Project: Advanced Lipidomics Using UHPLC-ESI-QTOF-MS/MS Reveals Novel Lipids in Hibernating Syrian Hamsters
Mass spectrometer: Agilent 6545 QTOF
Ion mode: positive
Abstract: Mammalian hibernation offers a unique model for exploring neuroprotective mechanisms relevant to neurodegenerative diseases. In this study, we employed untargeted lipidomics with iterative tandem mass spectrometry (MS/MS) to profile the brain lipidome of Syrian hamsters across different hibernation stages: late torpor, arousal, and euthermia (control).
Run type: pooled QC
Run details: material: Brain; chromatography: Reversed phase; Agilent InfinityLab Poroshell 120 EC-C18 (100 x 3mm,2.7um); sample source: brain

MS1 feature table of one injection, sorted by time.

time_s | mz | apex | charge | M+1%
680 | 1513.077 | 1.2e3 | 2 | 109
680 | 824.696 | 9.9e2 | - | -
680 | 1501.581 | 9.8e2 | 1 | 148
680 | 1490.590 | 9.3e2 | - | -
680 | 1535.064 | 8.5e2 | 2 | 123
681 | 790.514 | 2.7e3 | 1 | 58
681 | 1546.057 | 2.1e3 | 1 | 94
682 | 782.571 | 3.9e3 | 1 | 48
682 | 725.677 | 2.5e3 | 1 | 55
682 | 711.660 | 2.4e3 | 1 | 40
682 | 530.529 | 1.7e3 | - | -
682 | 825.651 | 1.4e3 | - | -
682 | 611.606 | 1.4e3 | - | -
682 | 739.691 | 1.3e3 | - | -
682 | 639.633 | 1.2e3 | - | -
682 | 692.666 | 1.1e3 | - | -
682 | 787.554 | 1.0e3 | - | -
682 | 857.499 | 1.0e3 | - | -
682 | 653.653 | 9.5e2 | - | -
682 | 713.674 | 8.2e2 | - | -
682 | 389.397 | 7.7e2 | - | -
682 | 364.342 | 7.4e2 | - | -
683 | 878.525 | 2.8e3 | 1 | 49
683 | 667.665 | 2.7e3 | 1 | 54
683 | 670.535 | 2.3e3 | 1 | 42
683 | 613.476 | 2.2e3 | - | -
683 | 802.686 | 1.4e3 | - | -
683 | 894.518 | 1.1e3 | - | -
684 | 617.514 | 6.3e3 | 1 | 44
684 | 1205.038 | 5.9e3 | 1 | 91
684 | 599.503 | 4.3e3 | 1 | 42
684 | 313.274 | 3.6e3 | - | -
684 | 854.672 | 1.3e3 | 1 | 67
684 | 758.602 | 1.3e3 | - | -
684 | 431.392 | 1.2e3 | - | -
684 | 445.381 | 1.2e3 | - | -
684 | 744.631 | 1.1e3 | - | -
684 | 881.502 | 8.0e2 | - | -
684 | 838.518 | 7.7e2 | - | -
684 | 827.639 | 7.7e2 | - | -
